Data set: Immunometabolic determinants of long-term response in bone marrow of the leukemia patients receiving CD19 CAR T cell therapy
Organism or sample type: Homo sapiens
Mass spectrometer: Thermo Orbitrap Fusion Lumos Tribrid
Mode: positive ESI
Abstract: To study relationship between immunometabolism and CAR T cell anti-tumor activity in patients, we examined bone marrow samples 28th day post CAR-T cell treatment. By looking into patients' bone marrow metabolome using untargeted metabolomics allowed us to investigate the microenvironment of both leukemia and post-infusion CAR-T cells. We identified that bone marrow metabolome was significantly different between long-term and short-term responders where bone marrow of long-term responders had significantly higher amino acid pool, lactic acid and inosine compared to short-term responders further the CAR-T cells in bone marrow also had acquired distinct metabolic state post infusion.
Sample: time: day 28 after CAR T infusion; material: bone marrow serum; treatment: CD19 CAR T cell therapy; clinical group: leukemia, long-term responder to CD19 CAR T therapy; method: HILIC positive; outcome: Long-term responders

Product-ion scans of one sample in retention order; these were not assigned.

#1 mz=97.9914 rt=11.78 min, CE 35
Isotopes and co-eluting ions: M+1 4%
41.038[41]
42.034[66]
56.049[88]
56.965[100]
70.065[56]
84.053[33]
90.067[35]

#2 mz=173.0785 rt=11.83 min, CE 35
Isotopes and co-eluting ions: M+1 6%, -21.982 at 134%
42.906[16]
62.910[12]
78.986[13]
86.096[30]
90.903[49]
173.078[100]

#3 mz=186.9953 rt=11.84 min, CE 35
51.046[29]
55.054[31]
57.070[36]
70.966[28]
78.942[29]
95.085[25]
104.992[100]
105.044[29]

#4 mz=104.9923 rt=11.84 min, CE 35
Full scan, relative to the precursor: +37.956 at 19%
45.033[65]
47.032[53]
58.065[88]
60.081[70]
77.104[46]
95.049[100]

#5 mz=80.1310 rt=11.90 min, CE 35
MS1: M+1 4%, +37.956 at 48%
41.061[6]
42.042[9]
43.904[8]
44.046[38]
48.074[10]
60.074[38]
62.088[100]
76.075[8]

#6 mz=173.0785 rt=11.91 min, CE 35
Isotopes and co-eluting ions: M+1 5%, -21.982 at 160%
53.019[17]
67.054[22]
86.096[23]
90.903[41]
91.016[15]
134.887[15]
173.078[100]

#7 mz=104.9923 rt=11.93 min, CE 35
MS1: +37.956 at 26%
42.018[31]
47.005[34]
58.065[64]
60.081[68]
67.902[31]
77.038[36]
84.022[31]
95.049[100]

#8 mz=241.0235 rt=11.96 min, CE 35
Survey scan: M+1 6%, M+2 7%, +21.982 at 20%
56.965[6]
98.975[100]
116.985[36]
134.996[5]
140.001[6]

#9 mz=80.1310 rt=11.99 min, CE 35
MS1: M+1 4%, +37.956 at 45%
42.042[9]
44.046[31]
60.074[24]
62.088[100]

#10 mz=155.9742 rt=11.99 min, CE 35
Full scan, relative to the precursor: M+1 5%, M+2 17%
50.057[32]
56.965[32]
58.065[100]
64.935[30]
70.898[27]
95.085[58]
98.975[58]
126.076[25]

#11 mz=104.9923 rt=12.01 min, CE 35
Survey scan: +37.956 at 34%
45.033[38]
58.065[64]
60.081[100]
77.038[34]
95.049[73]

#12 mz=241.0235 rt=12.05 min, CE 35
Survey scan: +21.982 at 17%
56.965[6]
98.975[100]
116.985[34]
135.000[4]
140.001[6]
